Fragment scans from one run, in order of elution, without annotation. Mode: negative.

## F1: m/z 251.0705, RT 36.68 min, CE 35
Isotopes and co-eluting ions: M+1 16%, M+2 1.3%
149.106(13.21),179.193(16.39),207.114(77.99),208.096(65.50),209.163(13.99),222.148(77.10),223.152(100.00).

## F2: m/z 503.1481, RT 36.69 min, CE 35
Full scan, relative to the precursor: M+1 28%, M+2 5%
251.078(100.00).

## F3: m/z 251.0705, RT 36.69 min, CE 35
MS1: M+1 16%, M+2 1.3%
105.058(6.77),146.106(6.39),149.067(12.95),150.122(7.70),166.163(4.36),169.188(6.68),180.234(17.55),181.183(13.30),182.071(4.52),193.137(4.64),194.187(10.76),206.145(10.84),207.156(44.97),208.111(99.69),209.099(68.69),210.115(5.24),223.123(94.45),224.175(100.00).

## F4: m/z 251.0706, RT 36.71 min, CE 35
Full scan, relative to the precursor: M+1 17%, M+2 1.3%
179.177(16.63),207.199(100.00),208.097(74.75),209.111(18.90),222.087(78.19),223.064(93.45).

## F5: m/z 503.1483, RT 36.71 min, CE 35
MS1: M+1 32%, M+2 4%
251.182(100.00).

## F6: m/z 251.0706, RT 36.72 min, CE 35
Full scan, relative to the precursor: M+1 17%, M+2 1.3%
149.015(5.33),150.093(8.38),170.078(4.94),179.170(7.33),180.128(17.34),181.127(8.04),182.154(7.06),194.215(8.32),195.184(4.30),206.171(4.29),207.208(28.33),208.155(100.00),209.143(75.58),210.215(10.73),222.111(19.10),223.156(96.62),224.157(83.07),237.089(4.74).

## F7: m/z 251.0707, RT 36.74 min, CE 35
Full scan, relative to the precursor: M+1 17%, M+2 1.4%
149.145(17.57),179.136(14.72),206.180(16.24),207.109(100.00),208.209(72.00),209.097(15.69),222.113(73.83),223.069(95.54).

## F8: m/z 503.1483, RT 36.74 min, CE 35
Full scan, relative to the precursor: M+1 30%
251.153(100.00).

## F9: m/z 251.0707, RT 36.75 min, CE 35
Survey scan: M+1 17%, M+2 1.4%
146.150(6.04),149.106(3.60),150.053(8.12),168.973(4.47),179.187(4.49),180.230(17.38),194.061(5.91),195.159(3.75),196.213(3.18),206.230(7.37),207.079(29.74),208.107(93.65),209.122(69.09),210.134(11.67),222.098(17.65),223.142(100.00),224.181(86.38),236.959(4.12).

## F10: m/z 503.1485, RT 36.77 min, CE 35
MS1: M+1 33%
251.087(100.00),444.925(2.41).

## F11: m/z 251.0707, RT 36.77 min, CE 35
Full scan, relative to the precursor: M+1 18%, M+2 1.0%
117.042(4.72),149.089(11.24),150.100(6.99),179.163(5.52),180.202(14.86),181.195(6.49),193.168(4.47),194.182(11.46),195.231(6.27),196.155(4.35),206.202(5.24),207.115(37.88),208.158(100.00),209.148(61.98),210.157(10.43),222.078(20.82),223.119(86.56),224.072(82.21).

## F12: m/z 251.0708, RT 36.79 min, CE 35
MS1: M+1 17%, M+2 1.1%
149.153(16.55),179.204(19.47),205.953(20.99),207.127(88.57),208.192(84.10),222.086(83.12),223.199(100.00).

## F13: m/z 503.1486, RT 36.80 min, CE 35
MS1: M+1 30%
251.090(100.00),444.825(2.21).

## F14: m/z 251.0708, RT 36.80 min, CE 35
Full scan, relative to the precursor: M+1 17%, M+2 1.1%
147.057(3.24),149.132(9.69),150.118(4.91),180.160(12.17),181.059(7.64),182.126(7.01),193.206(8.57),194.030(5.95),196.084(4.85),206.091(7.62),207.118(39.03),208.086(100.00),209.098(66.58),210.133(6.27),222.071(18.49),223.147(93.08),224.188(76.08),237.259(3.77).

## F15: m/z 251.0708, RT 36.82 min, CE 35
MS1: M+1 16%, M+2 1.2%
149.092(16.92),207.097(88.92),208.080(78.45),209.161(19.16),222.133(92.88),223.126(100.00).

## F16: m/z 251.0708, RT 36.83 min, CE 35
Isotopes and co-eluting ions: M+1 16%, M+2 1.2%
149.151(9.75),150.165(5.49),180.217(18.13),194.072(7.10),196.120(3.84),207.125(39.31),208.133(100.00),209.194(43.47),210.172(17.08),222.236(23.37),223.124(79.81),224.132(64.33),225.155(3.67).

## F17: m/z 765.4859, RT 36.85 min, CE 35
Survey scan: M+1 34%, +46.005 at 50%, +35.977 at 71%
721.301(100.00).

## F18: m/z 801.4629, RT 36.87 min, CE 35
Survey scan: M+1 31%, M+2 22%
721.327(100.00),764.598(4.31),765.259(12.21).

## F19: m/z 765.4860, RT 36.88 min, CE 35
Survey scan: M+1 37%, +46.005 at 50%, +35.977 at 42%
721.331(100.00).

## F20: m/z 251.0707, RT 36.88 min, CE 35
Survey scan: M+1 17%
149.189(13.30),179.138(12.05),194.181(11.36),205.993(16.10),207.087(95.88),208.126(64.44),222.076(61.80),223.198(100.00).

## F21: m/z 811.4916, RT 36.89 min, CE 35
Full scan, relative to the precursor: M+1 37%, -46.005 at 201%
400.164(41.41),790.863(100.00).

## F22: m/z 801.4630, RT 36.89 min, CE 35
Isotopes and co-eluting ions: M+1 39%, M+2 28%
721.343(100.00),764.430(3.13),765.093(16.09).

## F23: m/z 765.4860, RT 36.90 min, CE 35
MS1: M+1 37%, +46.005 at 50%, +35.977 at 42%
721.409(100.00),722.363(58.64).

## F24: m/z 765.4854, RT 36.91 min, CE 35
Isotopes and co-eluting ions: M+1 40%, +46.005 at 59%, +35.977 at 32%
721.303(100.00).

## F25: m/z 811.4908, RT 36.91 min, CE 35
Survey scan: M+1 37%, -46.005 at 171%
295.282(54.79),405.145(100.00),689.296(58.89),775.518(42.50).

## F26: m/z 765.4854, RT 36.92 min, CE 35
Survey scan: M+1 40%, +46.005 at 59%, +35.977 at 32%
721.395(59.08),722.357(100.00).

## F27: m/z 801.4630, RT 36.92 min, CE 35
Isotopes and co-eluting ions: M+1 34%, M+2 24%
721.296(100.00),765.064(16.53).

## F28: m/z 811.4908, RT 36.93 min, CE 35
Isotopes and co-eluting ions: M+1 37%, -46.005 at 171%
304.962(37.52),546.128(68.99),549.642(40.26),593.275(40.23),661.084(53.47),737.381(43.48),753.932(100.00),783.350(70.07).

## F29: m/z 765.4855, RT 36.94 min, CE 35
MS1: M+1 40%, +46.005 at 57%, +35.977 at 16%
721.318(100.00).

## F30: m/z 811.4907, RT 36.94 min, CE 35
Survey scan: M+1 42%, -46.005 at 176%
273.388(83.50),279.445(78.08),622.259(56.20),753.733(100.00).

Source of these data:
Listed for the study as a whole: Jatropha curcas, blank sample
Instrument: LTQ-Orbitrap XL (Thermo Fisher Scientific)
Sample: dev stage: stage 4; organism: Jatropha curcas; tissue: fruit; isolate: KDRI2022_SE15_JC0004
Project: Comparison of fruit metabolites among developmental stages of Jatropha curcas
